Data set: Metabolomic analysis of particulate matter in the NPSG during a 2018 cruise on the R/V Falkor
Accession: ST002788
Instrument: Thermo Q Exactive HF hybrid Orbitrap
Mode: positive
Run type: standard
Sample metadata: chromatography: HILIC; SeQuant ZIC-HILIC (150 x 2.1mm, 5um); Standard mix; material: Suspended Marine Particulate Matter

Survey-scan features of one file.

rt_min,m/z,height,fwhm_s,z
8.07,196.097,3.8e4,12,-
8.09,127.076,1.4e5,166,-
8.09,141.066,7.9e4,19,-
8.09,225.149,5.7e4,18,-
8.09,232.155,5.7e4,44,-
8.09,220.118,5.1e4,35,-
8.09,183.032,5.0e4,6,-
8.09,184.046,4.7e4,17,-
8.09,127.062,4.1e4,14,-
8.11,246.134,5.3e4,42,-
8.11,322.114,4.7e4,8,-
8.11,167.093,4.6e4,5,-
8.11,122.689,4.4e4,10,-
8.11,106.029,3.9e4,12,-
8.12,153.102,5.2e4,13,-
8.12,168.102,4.5e4,15,-
8.12,315.181,4.3e4,6,-
8.12,149.060,4.2e4,10,-
8.12,313.044,4.1e4,12,-
8.12,247.167,4.0e4,17,-
8.12,137.071,4.0e4,14,-
8.12,112.040,3.6e4,4,-
8.12,60.058,3.4e4,4,-
8.14,227.981,6.5e4,12,-
8.14,225.983,6.4e4,14,-
8.14,162.020,5.4e4,7,-
8.14,242.139,4.6e4,12,-
8.14,130.050,4.5e4,9,-
8.14,280.176,3.6e4,8,-
8.15,202.108,4.0e4,16,-
8.17,302.051,9.4e4,11,-
8.17,195.102,9.0e4,48,-
8.17,332.207,5.7e4,23,-
8.17,436.254,4.6e4,17,-
8.17,266.160,3.8e4,10,-
8.17,373.094,3.7e4,5,-
8.17,354.978,3.6e4,9,-
8.18,221.044,5.2e4,8,-
8.18,269.175,3.9e4,6,-
8.20,203.033,1.3e5,11,-
8.20,143.055,7.0e4,69,-
8.20,78.034,5.6e4,31,-
8.20,224.128,4.8e4,23,-
8.20,127.050,4.7e4,20,-
8.20,299.149,4.5e4,34,-
8.20,114.956,4.4e4,5,-
8.20,256.264,4.3e4,11,-
8.21,173.993,3.8e4,8,-
8.23,115.059,5.3e4,13,-
8.23,130.098,3.7e4,14,-
8.24,229.107,4.9e4,37,-
8.24,290.269,3.4e4,8,-
8.26,140.082,7.1e4,19,-
8.27,306.081,5.9e4,12,-
8.27,119.069,4.0e4,11,-
8.27,176.026,3.8e4,16,-
8.29,135.030,7.6e4,14,-
8.29,112.087,5.6e4,16,-
8.29,231.123,4.7e4,23,-
8.29,354.940,4.1e4,14,-
8.29,346.223,3.9e4,15,-
8.29,368.228,3.8e4,7,-
8.30,220.013,8.1e4,10,-
8.30,301.019,7.2e4,12,-
8.30,241.107,6.2e4,40,-
8.30,135.067,5.0e4,14,-
8.30,183.161,3.9e4,8,-
8.30,177.091,3.7e4,12,-
8.32,89.060,4.4e4,10,-
8.32,184.046,4.2e4,11,-
8.33,115.557,7.4e4,52,-
8.35,143.011,4.8e4,20,-
8.36,203.176,7.5e4,23,-
8.36,144.052,4.7e4,19,-
8.36,167.062,4.6e4,7,-
8.36,245.139,4.4e4,28,-
8.38,111.040,5.8e4,21,-
8.38,373.094,4.5e4,7,-
8.38,366.212,4.5e4,27,-
8.38,239.164,4.0e4,7,-
8.41,294.155,4.6e4,39,-
8.41,269.035,4.5e4,5,-
8.41,206.078,4.3e4,16,-
8.41,199.133,3.6e4,14,-
8.41,266.160,3.6e4,6,-
8.42,244.118,5.1e4,16,-
8.42,122.689,4.8e4,22,-
8.42,85.065,4.3e4,13,-
8.42,313.143,4.0e4,19,-
8.44,198.009,7.4e4,33,-
8.44,157.979,5.9e4,33,-
8.44,278.212,4.2e4,23,-
8.45,135.066,3.6e4,5,-
8.47,140.082,7.7e4,13,-
8.47,74.531,4.2e4,8,-
8.47,148.087,3.9e4,5,-
8.47,167.154,3.8e4,10,-
8.48,165.064,1.3e5,22,-
8.48,111.067,7.1e4,54,-
8.48,149.060,5.2e4,19,-
8.48,100.040,3.8e4,10,-
8.50,173.993,4.6e4,11,-
8.50,127.050,4.4e4,10,-
8.50,420.259,3.7e4,6,-
8.50,199.181,3.5e4,16,-
8.51,153.077,6.8e4,14,-
8.51,126.035,6.5e4,49,-
8.51,114.956,4.9e4,17,-
8.51,152.047,4.8e4,12,-
8.51,190.957,4.2e4,17,-
8.51,129.066,3.9e4,7,-
8.53,308.134,1.0e5,16,-
8.53,316.000,4.8e4,17,-
8.53,168.102,4.5e4,22,-
8.54,498.950,7.5e4,28,-
8.54,116.002,7.0e4,52,-
8.54,105.055,6.7e4,11,-
8.54,151.098,6.4e4,48,-
8.54,105.074,5.8e4,37,-
8.54,237.149,5.7e4,17,-
8.54,277.199,5.7e4,14,-
8.54,240.142,5.3e4,7,-
8.54,134.117,5.1e4,7,-
8.54,196.097,4.4e4,4,-
8.54,119.069,4.1e4,10,-
8.56,189.076,1.1e5,15,-
8.56,163.033,8.1e4,89,-
8.56,182.078,5.3e4,32,-
8.56,252.144,5.2e4,11,-
8.56,296.170,4.8e4,15,-
8.56,544.939,4.5e4,5,-
8.57,165.064,1.2e5,4,-
8.57,83.038,8.7e4,24,-
8.57,301.165,5.7e4,16,-
8.57,88.051,5.6e4,5,-
8.57,297.170,4.7e4,10,-
8.57,126.103,4.4e4,7,-
8.57,103.039,4.1e4,6,-
8.57,112.040,3.8e4,16,-
8.59,183.032,8.3e4,27,-
8.59,399.971,5.0e4,4,-
8.59,60.058,4.9e4,18,-
8.59,123.393,4.7e4,6,-
8.59,96.081,4.0e4,4,-
8.59,93.045,3.5e4,7,-
8.60,318.112,8.2e4,14,-
8.60,119.090,7.6e4,95,-
8.60,242.139,5.2e4,8,-
8.60,108.081,4.9e4,35,-
8.60,329.964,4.8e4,24,-
8.62,98.072,1.5e5,56,-
8.62,216.006,8.8e4,28,-
8.62,500.949,7.9e4,12,-
8.62,223.133,7.8e4,4,-
8.62,211.097,6.7e4,27,-
8.62,302.196,5.5e4,22,-
8.63,223.987,6.9e4,31,-
8.63,115.087,4.6e4,18,-
8.65,145.082,1.8e5,13,-
8.65,83.536,1.4e5,13,-
8.65,240.998,8.8e4,9,-
8.65,259.008,7.3e4,212,-
8.65,354.978,5.6e4,17,-
8.66,350.017,9.1e4,8,-
8.68,112.087,7.8e4,30,-
8.68,95.049,5.7e4,21,-
8.69,396.037,9.9e4,57,-
8.69,91.543,8.8e4,7,-
8.69,275.091,8.8e4,88,-
8.69,542.941,7.7e4,29,-
8.69,70.066,6.3e4,36,-
8.71,227.310,1.2e5,27,-
8.71,140.082,1.1e5,20,-
8.71,183.036,1.0e5,21,-
8.71,274.274,9.3e4,25,-
8.71,116.118,9.2e4,23,-
8.71,498.008,7.9e4,15,-
8.71,73.077,7.6e4,74,-
8.72,227.313,9.8e4,17,-
8.72,210.113,5.9e4,6,-
8.72,98.073,5.6e4,6,-
8.74,151.035,9.3e4,45,-
8.75,207.069,1.7e5,13,-
8.75,131.711,1.1e5,7,-
8.75,132.495,9.4e4,8,-
8.75,64.017,7.6e4,126,-
8.75,194.089,6.9e4,10,-
8.75,350.217,6.7e4,29,-
8.77,71.050,6.8e4,26,-
8.77,415.982,5.0e4,5,-
8.78,271.154,6.9e4,10,-
8.78,74.033,5.2e4,12,-
8.78,480.940,5.0e4,13,-
8.80,157.086,1.2e5,8,-
8.80,260.149,8.8e4,30,-
8.80,258.134,6.7e4,32,-
8.80,230.139,6.4e4,113,-
8.80,306.155,5.6e4,34,-
8.80,227.024,5.6e4,8,-
8.80,442.869,4.9e4,18,-
8.81,209.117,8.6e4,86,-
8.81,88.040,7.5e4,206,-
8.81,239.128,7.1e4,76,-
8.81,81.071,7.1e4,5,-
8.81,115.059,6.1e4,9,-
8.81,60.058,5.8e4,6,-
8.81,213.148,4.7e4,13,-
8.83,167.107,1.2e5,173,-
8.83,147.984,1.2e5,26,-
8.84,229.144,8.3e4,69,-
8.84,151.112,7.3e4,27,-
8.84,228.123,6.8e4,41,-
8.84,93.041,6.6e4,92,-
8.84,309.991,5.9e4,6,-
8.84,273.133,4.8e4,5,-
8.84,85.065,4.5e4,7,-
8.84,302.160,4.5e4,6,-
8.84,283.154,4.0e4,8,-
8.86,354.978,8.3e4,10,-
8.86,310.988,5.2e4,4,-
8.86,241.004,5.1e4,5,-
8.86,244.118,4.9e4,20,-
8.86,232.155,4.9e4,6,-
8.86,241.107,4.8e4,38,-
8.86,100.040,4.4e4,8,-
8.86,346.223,4.0e4,7,-
8.87,119.090,7.0e4,104,-
8.87,172.097,5.3e4,37,-
8.87,503.912,5.1e4,12,-
8.87,237.148,4.8e4,34,-
8.89,253.144,7.3e4,97,-
8.89,205.090,5.8e4,12,-
8.89,214.108,5.5e4,19,-
8.89,170.089,4.7e4,6,-
8.90,165.064,1.8e5,86,-
8.90,185.117,8.6e4,127,-
8.90,153.077,6.3e4,7,-
8.92,117.055,1.3e5,21,-
8.92,172.116,9.1e4,24,-
8.92,447.146,7.9e4,15,-
8.92,257.138,6.8e4,119,-
8.92,226.180,5.5e4,6,-
8.92,139.087,4.3e4,6,-
8.93,194.085,9.8e4,85,-
8.93,126.103,5.4e4,8,-
8.93,161.096,4.7e4,7,-
8.93,96.081,4.5e4,32,-
8.95,407.166,7.8e4,22,-
8.95,103.039,6.4e4,23,-
8.95,292.139,4.9e4,18,-
8.95,192.138,4.3e4,12,-
8.97,288.181,9.3e4,11,-
8.97,255.159,7.0e4,55,-
8.97,62.019,6.5e4,9,-
8.97,388.145,5.8e4,12,-
8.97,167.154,4.7e4,23,-
8.97,123.394,4.4e4,9,-
8.98,166.086,6.7e4,132,-
8.98,134.643,6.6e4,13,-
8.98,135.453,6.6e4,12,-
8.98,276.181,6.3e4,84,-
8.98,336.326,5.7e4,31,-
8.98,167.093,5.0e4,24,-
8.98,98.995,4.0e4,9,-
8.98,408.223,3.8e4,17,-
8.98,199.133,3.6e4,7,-
9.00,151.087,9.7e4,82,-
9.00,499.952,4.5e4,14,-
9.00,244.191,4.4e4,4,-
9.00,183.160,4.1e4,6,-
9.00,216.086,3.9e4,7,-
9.01,73.029,8.1e4,8,-
9.01,295.114,7.4e4,14,-
9.01,332.207,6.1e4,10,-
9.01,105.074,5.6e4,46,-
9.01,197.154,5.0e4,11,-
9.01,278.212,4.9e4,8,-
9.01,179.997,4.9e4,14,-
9.01,502.916,4.4e4,9,-
9.01,143.003,4.1e4,14,-
9.03,114.055,6.8e4,16,-
9.03,120.024,5.7e4,10,-
9.03,301.165,4.9e4,18,-
9.03,310.988,4.4e4,5,-
9.03,302.160,4.3e4,21,-
9.03,246.134,3.9e4,10,-
9.04,93.055,1.7e5,12,-
9.04,213.112,7.6e4,84,-
9.04,195.102,7.6e4,110,-
9.04,95.050,6.8e4,37,-
9.04,111.067,6.3e4,95,-
9.04,61.011,5.9e4,9,-
9.04,241.025,4.6e4,7,-
9.04,320.170,4.4e4,20,-
9.04,141.000,4.3e4,22,-
9.04,183.138,4.2e4,6,-
9.04,236.113,4.1e4,6,-
9.06,169.122,6.2e4,17,-
9.06,74.033,6.2e4,28,-
9.06,154.123,4.5e4,9,-
9.06,241.004,3.9e4,13,-
9.07,277.089,1.4e5,13,-
9.07,139.123,5.7e4,22,-
9.07,202.180,5.1e4,31,-
9.07,127.039,4.3e4,7,-
9.07,126.078,4.1e4,8,-
9.07,123.393,3.8e4,6,-
9.09,318.103,1.6e5,13,-
9.09,136.022,5.6e4,14,-
9.09,186.076,5.4e4,4,-
9.09,112.086,5.3e4,9,-
9.09,227.311,5.3e4,8,-
9.09,85.065,3.8e4,9,-
9.10,480.939,6.0e4,11,-
9.10,382.243,4.9e4,9,-
9.12,197.154,5.4e4,22,-
9.12,370.963,5.0e4,26,-
9.12,168.102,4.9e4,23,-
9.12,247.167,4.5e4,16,-
9.12,136.076,3.5e4,7,-
9.13,170.089,4.7e4,6,-
9.13,352.196,4.5e4,8,-
9.13,152.057,3.8e4,7,-
9.15,121.065,7.0e4,43,-
9.15,81.070,6.7e4,141,-
9.15,285.030,5.9e4,107,-
9.15,119.069,5.0e4,14,-
9.15,97.040,4.4e4,12,-
9.15,102.128,4.1e4,6,-
9.15,199.133,4.0e4,7,-
9.16,147.113,5.7e4,9,-
9.16,173.081,5.5e4,9,-
9.18,169.122,4.9e4,50,-
9.18,98.995,4.8e4,5,-
9.18,313.143,4.5e4,7,-
9.21,183.036,8.3e4,23,-
9.21,301.165,5.1e4,13,-
9.21,112.087,4.8e4,9,-
9.21,327.001,4.6e4,11,-
9.22,126.103,4.7e4,6,-
9.22,408.223,4.0e4,4,-
9.25,263.227,1.0e5,15,-
9.25,261.036,1.0e5,21,-
9.25,183.032,8.2e4,41,-
9.25,178.083,6.1e4,47,-
9.25,544.939,5.3e4,20,-
9.25,163.098,4.4e4,21,-
9.25,311.185,4.3e4,10,-
9.25,266.160,4.1e4,13,-
9.25,239.164,4.0e4,10,-
9.27,226.180,6.5e4,42,-
9.27,148.087,5.9e4,5,-
9.27,126.078,5.8e4,7,-
9.27,60.058,5.6e4,34,-
9.27,123.965,5.2e4,16,-
9.27,119.036,3.7e4,9,-
9.28,218.139,1.3e5,31,-
9.28,415.982,5.6e4,39,-
9.28,278.212,4.6e4,21,-
9.28,166.042,4.5e4,12,-
9.28,332.207,4.2e4,15,-
9.30,499.952,7.5e4,19,-
9.30,177.128,5.6e4,7,-
9.30,325.125,5.4e4,8,-
9.30,480.940,5.4e4,14,-
9.30,137.060,5.0e4,11,-
9.30,350.181,4.9e4,20,-
9.30,153.077,4.8e4,35,-
9.30,161.096,4.4e4,18,-
9.30,179.143,4.4e4,5,-
9.30,229.016,4.2e4,17,-
9.30,312.016,4.1e4,6,-
9.30,242.139,4.0e4,6,-
9.30,261.816,3.6e4,6,-
9.31,177.091,5.0e4,11,-
9.31,242.223,5.0e4,30,-
9.33,72.081,1.3e5,9,-
9.33,207.073,1.1e5,140,-
9.33,306.118,8.6e4,17,-
9.33,210.113,4.6e4,20,-
9.33,183.994,4.6e4,11,-
9.33,313.144,4.6e4,26,-
9.33,97.040,3.9e4,8,-
9.33,85.077,3.7e4,6,-
9.34,255.123,7.3e4,126,-
9.34,117.091,4.4e4,10,-
9.34,244.118,4.1e4,26,-
9.36,280.003,3.8e4,13,-
9.36,257.102,3.5e4,19,-
9.36,114.055,3.4e4,4,-
9.37,225.038,5.3e4,13,-
9.37,456.959,4.6e4,18,-
9.37,147.113,4.4e4,21,-
9.39,158.154,6.2e4,70,-
9.39,150.091,5.1e4,112,-
9.39,217.006,4.3e4,27,-
9.40,256.264,4.6e4,19,-
9.40,135.117,4.5e4,15,-
9.40,168.050,4.3e4,9,-
9.40,152.128,4.2e4,14,-
